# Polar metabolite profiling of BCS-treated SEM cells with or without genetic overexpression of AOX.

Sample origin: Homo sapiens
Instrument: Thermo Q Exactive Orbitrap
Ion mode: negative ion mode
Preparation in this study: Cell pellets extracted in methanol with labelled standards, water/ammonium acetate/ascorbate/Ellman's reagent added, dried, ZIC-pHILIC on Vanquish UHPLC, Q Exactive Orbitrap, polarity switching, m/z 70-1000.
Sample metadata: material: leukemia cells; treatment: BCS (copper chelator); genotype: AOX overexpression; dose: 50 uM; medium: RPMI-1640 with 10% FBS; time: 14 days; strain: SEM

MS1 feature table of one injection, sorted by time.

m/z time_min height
71.014 11.35 1.7e5
135.072 11.35 6.7e4
187.061 11.35 6.6e4
138.014 11.35 5.5e4
197.970 11.35 5.2e4
177.040 11.35 5.2e4
404.028 11.35 5.1e4
148.994 11.35 5.0e4
362.996 11.37 5.5e4
121.029 11.37 8.1e5
154.975 11.37 2.0e5
197.973 11.37 8.7e4
141.056 11.37 5.9e4
170.028 11.37 5.6e4
533.087 11.37 5.6e4
143.108 11.40 9.0e5
367.052 11.40 2.9e5
390.036 11.40 1.8e5
177.029 11.40 1.6e5
578.960 11.40 1.1e5
335.006 11.40 7.6e4
325.066 11.40 7.0e4
391.033 11.42 6.5e5
359.043 11.42 1.0e5
351.057 11.42 9.3e4
303.083 11.42 1.0e6
118.998 11.42 8.0e5
285.073 11.42 3.6e5
184.986 11.42 2.4e5
385.062 11.42 1.0e5
197.910 11.42 9.7e4
192.023 11.42 7.6e4
245.030 11.42 7.5e4
175.016 11.42 6.5e4
468.066 11.42 6.1e4
153.990 11.42 6.0e4
175.033 11.42 6.0e4
235.046 11.42 5.5e4
295.031 11.42 5.2e4
87.009 11.45 3.6e5
149.009 11.45 2.6e5
426.069 11.45 1.4e5
135.025 11.45 9.2e4
78.959 11.45 9.0e4
365.036 11.45 6.3e4
116.080 11.45 5.7e4
143.108 11.47 9.6e5
147.030 11.47 7.5e5
106.996 11.47 5.5e5
198.060 11.47 1.4e5
257.030 11.47 6.0e4
123.999 11.50 8.8e5
112.988 11.50 3.5e5
402.011 11.50 1.1e5
169.123 11.50 5.1e4
335.043 11.52 7.8e4
154.996 11.52 5.7e4
316.981 11.55 5.1e4
129.019 11.58 1.0e6
197.999 11.58 1.1e5
168.981 11.58 1.0e5
154.947 11.58 5.4e4
254.989 11.58 5.3e4
258.921 11.60 6.4e4
197.977 11.60 3.0e5
643.119 11.60 9.9e4
216.015 11.60 4.8e4
396.961 11.62 1.5e5
143.108 11.63 8.3e5
87.009 11.63 3.9e5
112.988 11.63 3.5e5
197.913 11.63 1.4e5
134.047 11.63 7.5e4
279.036 11.63 6.6e4
371.538 11.63 5.8e4
193.008 11.63 5.4e4
111.009 11.65 6.2e5
99.009 11.65 5.4e5
172.958 11.65 1.5e5
198.062 11.65 1.2e5
744.086 11.65 8.1e4
175.032 11.65 6.9e4
178.992 11.65 6.9e4
140.981 11.65 6.7e4
408.059 11.65 6.3e4
277.056 11.65 5.1e4
390.981 11.67 7.2e5
468.958 11.67 9.9e4
89.024 11.68 8.6e5
312.008 11.68 3.5e5
389.985 11.68 1.7e5
197.908 11.68 5.4e4
124.023 11.68 5.3e4
185.987 11.68 5.3e4
197.971 11.68 5.1e4
227.129 11.68 4.9e4
267.036 11.70 2.1e5
393.048 11.70 1.7e5
409.099 11.70 1.1e5
392.052 11.70 4.9e4
